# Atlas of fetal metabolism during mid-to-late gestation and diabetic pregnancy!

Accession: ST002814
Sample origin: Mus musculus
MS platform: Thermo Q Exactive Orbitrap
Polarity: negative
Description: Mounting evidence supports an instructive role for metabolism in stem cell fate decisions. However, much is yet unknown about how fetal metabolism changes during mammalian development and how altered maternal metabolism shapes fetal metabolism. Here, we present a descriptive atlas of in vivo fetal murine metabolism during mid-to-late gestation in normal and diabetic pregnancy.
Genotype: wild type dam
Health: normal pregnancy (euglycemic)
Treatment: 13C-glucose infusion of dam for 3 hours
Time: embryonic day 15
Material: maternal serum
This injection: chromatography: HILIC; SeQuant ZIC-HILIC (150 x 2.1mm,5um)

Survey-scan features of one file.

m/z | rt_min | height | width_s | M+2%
798.540 | 1.76 | 4.7e5 | 16 | -
226.143 | 1.76 | 4.5e5 | 19 | -
341.243 | 1.76 | 4.2e5 | 17 | -
280.325 | 1.76 | 4.0e5 | 16 | -
476.276 | 1.76 | 4.0e5 | 11 | -
330.264 | 1.76 | 3.7e5 | 14 | -
85.028 | 1.76 | 3.5e5 | 19 | -
273.170 | 1.76 | 3.4e5 | 25 | -
290.211 | 1.76 | 3.0e5 | 22 | -
570.339 | 1.76 | 3.0e5 | 14 | -
273.133 | 1.76 | 2.8e5 | 19 | -
342.227 | 1.76 | 2.1e5 | 14 | -
149.106 | 1.81 | 6.2e5 | 11 | -
357.170 | 1.81 | 5.6e5 | 16 | -
554.307 | 1.81 | 4.1e5 | 17 | -
311.221 | 1.81 | 4.0e5 | 19 | -
299.221 | 1.81 | 3.9e5 | 11 | -
349.237 | 1.81 | 3.7e5 | 17 | -
279.122 | 1.81 | 3.5e5 | 17 | -
358.185 | 1.81 | 3.2e5 | 11 | -
259.154 | 1.81 | 3.0e5 | 14 | -
305.222 | 1.81 | 2.4e5 | 17 | -
151.038 | 1.81 | 2.4e5 | 19 | -
238.144 | 1.81 | 2.1e5 | 11 | -
99.043 | 1.85 | 6.3e5 | 14 | -
155.070 | 1.85 | 6.1e5 | 17 | -
184.133 | 1.85 | 5.5e5 | 19 | -
185.117 | 1.85 | 4.7e5 | 19 | -
433.149 | 1.85 | 4.4e5 | 19 | -
847.487 | 1.85 | 4.2e5 | 11 | -
437.265 | 1.85 | 3.8e5 | 22 | -
227.127 | 1.85 | 3.4e5 | 22 | -
113.059 | 1.85 | 3.3e5 | 22 | -
159.137 | 1.85 | 3.0e5 | 11 | -
435.250 | 1.85 | 2.9e5 | 22 | -
224.128 | 1.85 | 2.3e5 | 19 | -
229.143 | 1.85 | 2.1e5 | 22 | -
831.494 | 1.85 | 2.1e5 | 19 | -
407.205 | 1.85 | 1.9e5 | 14 | -
816.536 | 1.85 | 1.4e5 | 17 | -
156.026 | 1.90 | 5.6e5 | 8 | -
725.463 | 1.90 | 4.9e5 | 11 | -
431.209 | 1.90 | 4.9e5 | 8 | -
198.112 | 1.90 | 3.0e5 | 17 | -
198.148 | 1.90 | 3.0e5 | 17 | -
150.947 | 1.90 | 2.5e5 | 17 | -
344.243 | 1.90 | 2.2e5 | 17 | -
245.138 | 1.90 | 1.6e5 | 14 | -
145.122 | 1.95 | 5.9e5 | 11 | -
253.071 | 1.95 | 4.9e5 | 14 | -
228.159 | 1.95 | 4.5e5 | 17 | -
225.112 | 1.95 | 3.2e5 | 25 | -
183.101 | 1.95 | 3.1e5 | 22 | -
211.096 | 1.95 | 3.1e5 | 17 | -
188.128 | 1.95 | 2.8e5 | 8 | -
169.085 | 1.95 | 2.6e5 | 19 | -
156.101 | 1.95 | 2.5e5 | 14 | -
173.117 | 1.95 | 2.5e5 | 22 | -
241.143 | 1.95 | 2.5e5 | 19 | -
200.985 | 1.95 | 2.5e5 | 11 | -
181.062 | 1.95 | 2.3e5 | 11 | -
197.080 | 1.95 | 2.0e5 | 14 | -
281.102 | 1.95 | 1.9e5 | 17 | -
184.096 | 1.99 | 6.3e5 | 11 | -
267.123 | 1.99 | 6.2e5 | 11 | -
185.080 | 1.99 | 5.9e5 | 11 | -
281.174 | 1.99 | 5.2e5 | 14 | -
194.987 | 1.99 | 4.8e5 | 11 | -
391.211 | 1.99 | 4.5e5 | 11 | -
216.123 | 1.99 | 4.3e5 | 8 | -
201.075 | 1.99 | 4.2e5 | 11 | -
187.096 | 1.99 | 3.8e5 | 17 | -
311.076 | 1.99 | 3.5e5 | 17 | -
213.112 | 1.99 | 3.1e5 | 22 | -
201.112 | 1.99 | 3.0e5 | 20 | -
215.091 | 1.99 | 2.6e5 | 8 | -
173.080 | 1.99 | 2.1e5 | 11 | -
163.015 | 1.99 | 2.0e5 | 8 | -
217.107 | 1.99 | 1.8e5 | 11 | -
227.091 | 1.99 | 1.7e5 | 17 | -
409.221 | 1.99 | 1.6e5 | 8 | -
215.000 | 2.04 | 3.0e5 | 14 | -
132.073 | 2.08 | 7.9e4 | 36 | -
187.060 | 2.08 | 7.5e4 | 67 | -
249.087 | 2.13 | 4.1e5 | 48 | -
156.065 | 2.13 | 3.9e5 | 48 | -
165.054 | 2.13 | 3.0e5 | 32 | -
137.023 | 2.13 | 2.4e5 | 20 | -
171.010 | 2.13 | 2.0e5 | 20 | -
203.000 | 2.13 | 1.7e5 | 14 | -
144.101 | 2.13 | 1.5e5 | 17 | -
144.044 | 2.13 | 1.4e5 | 30 | -
183.028 | 2.13 | 1.0e5 | 45 | -
182.954 | 2.13 | 8.0e4 | 27 | -
103.075 | 2.18 | 2.1e5 | 21 | -
93.033 | 2.18 | 1.7e5 | 18 | -
161.117 | 2.18 | 1.6e5 | 29 | -
280.135 | 2.18 | 1.1e5 | 12 | -
215.055 | 2.18 | 7.2e4 | 30 | -
91.020 | 2.23 | 5.6e5 | 21 | -
206.021 | 2.23 | 1.9e5 | 21 | -
353.008 | 2.23 | 1.8e5 | 15 | -
242.006 | 2.23 | 1.0e5 | 18 | -
187.115 | 2.23 | 9.3e4 | 55 | -
182.971 | 2.23 | 9.2e4 | 171 | -
264.090 | 2.23 | 7.8e4 | 51 | -
149.005 | 2.23 | 6.1e4 | 12 | -
97.064 | 2.23 | 5.8e4 | 39 | -
200.037 | 2.28 | 1.4e5 | 39 | -
171.112 | 2.28 | 1.2e5 | 30 | -
182.988 | 2.28 | 1.0e5 | 15 | -
149.019 | 2.28 | 7.2e4 | 21 | -
204.123 | 2.28 | 6.7e4 | 24 | -
139.005 | 2.28 | 5.6e4 | 33 | -
134.059 | 2.28 | 4.5e4 | 40 | -
259.118 | 2.28 | 4.2e4 | 24 | -
229.070 | 2.28 | 3.6e4 | 43 | -
311.076 | 2.33 | 3.9e4 | 15 | -
173.985 | 2.38 | 2.0e5 | 18 | -
188.034 | 2.38 | 2.0e5 | 43 | -
98.023 | 2.38 | 9.4e4 | 40 | -
337.200 | 2.38 | 6.5e4 | 30 | -
247.027 | 2.38 | 5.7e4 | 27 | -
127.050 | 2.38 | 5.1e4 | 34 | -
275.102 | 2.38 | 4.2e4 | 40 | -
206.138 | 2.43 | 1.4e5 | 36 | -
116.070 | 2.43 | 6.4e4 | 30 | -
89.059 | 2.43 | 5.2e4 | 21 | -
121.028 | 2.48 | 6.2e5 | 43 | -
182.990 | 2.48 | 1.1e5 | 86 | -
727.369 | 2.48 | 8.5e4 | 24 | -
423.138 | 2.48 | 3.3e4 | 43 | -
125.034 | 2.53 | 5.6e5 | 31 | -
133.085 | 2.53 | 3.3e5 | 24 | -
241.082 | 2.53 | 1.7e5 | 34 | -
417.117 | 2.53 | 1.5e5 | 58 | -
99.007 | 2.53 | 1.0e5 | 49 | -
182.954 | 2.53 | 9.1e4 | 40 | -
109.027 | 2.53 | 7.3e4 | 12 | -
131.033 | 2.53 | 6.9e4 | 80 | -
121.075 | 2.53 | 5.8e4 | 43 | -
295.081 | 2.53 | 4.1e4 | 46 | -
277.107 | 2.53 | 3.7e4 | 24 | -
200.091 | 2.53 | 3.0e4 | 81 | -
121.039 | 2.58 | 5.7e5 | 24 | -
98.954 | 2.58 | 2.0e5 | 15 | -
217.016 | 2.58 | 1.7e5 | 24 | -
138.018 | 2.58 | 1.1e5 | 46 | -
337.037 | 2.58 | 1.1e5 | 34 | -
184.966 | 2.58 | 5.9e4 | 96 | -
249.006 | 2.58 | 4.8e4 | 37 | -
176.037 | 2.63 | 4.7e5 | 43 | -
146.026 | 2.63 | 1.5e5 | 40 | -
182.937 | 2.63 | 1.1e5 | 18 | -
173.044 | 2.63 | 6.1e4 | 149 | -
185.044 | 2.63 | 4.4e4 | 46 | -
195.065 | 2.63 | 3.9e4 | 28 | -
275.094 | 2.63 | 3.0e4 | 46 | -
183.065 | 2.63 | 3.0e4 | 21 | -
192.980 | 2.63 | 2.7e4 | 12 | -
257.077 | 2.63 | 2.5e4 | 12 | -
101.023 | 2.68 | 1.3e5 | 56 | -
263.058 | 2.68 | 1.1e5 | 46 | -
167.046 | 2.68 | 8.6e4 | 43 | -
174.021 | 2.68 | 3.5e4 | 31 | -
426.284 | 2.68 | 3.3e4 | 34 | -
194.011 | 2.68 | 2.9e4 | 31 | -
419.123 | 2.68 | 2.5e4 | 28 | -
178.033 | 2.68 | 2.5e4 | 31 | -
242.982 | 2.73 | 2.9e5 | 40 | -
144.065 | 2.73 | 1.9e5 | 52 | -
637.338 | 2.73 | 6.2e4 | 28 | -
134.046 | 2.73 | 5.4e4 | 49 | -
508.169 | 2.73 | 3.8e4 | 31 | -
116.927 | 2.73 | 3.7e4 | 74 | -
273.028 | 2.73 | 3.1e4 | 25 | -
361.044 | 2.78 | 2.8e5 | 58 | -
133.049 | 2.78 | 2.3e5 | 31 | -
211.036 | 2.78 | 9.6e4 | 44 | -
229.118 | 2.78 | 9.0e4 | 56 | -
186.076 | 2.78 | 8.3e4 | 59 | -
100.021 | 2.78 | 6.6e4 | 40 | -
161.080 | 2.78 | 5.8e4 | 73 | -
217.070 | 2.78 | 5.4e4 | 71 | -
199.017 | 2.78 | 4.7e4 | 22 | -
125.023 | 2.78 | 2.8e4 | 37 | -
114.018 | 2.78 | 2.8e4 | 72 | -
160.990 | 2.78 | 2.6e4 | 28 | -
165.031 | 2.78 | 2.2e4 | 16 | -
156.044 | 2.78 | 2.0e4 | 16 | -
231.076 | 2.83 | 5.8e5 | 40 | -
124.990 | 2.83 | 3.4e5 | 22 | -
188.091 | 2.83 | 2.0e5 | 85 | -
142.049 | 2.83 | 1.6e5 | 50 | -
113.034 | 2.83 | 1.0e5 | 31 | -
144.011 | 2.83 | 8.3e4 | 40 | -
191.081 | 2.83 | 6.3e4 | 40 | -
138.054 | 2.83 | 4.9e4 | 47 | -
224.031 | 2.83 | 4.7e4 | 31 | -
413.137 | 2.83 | 4.1e4 | 25 | -
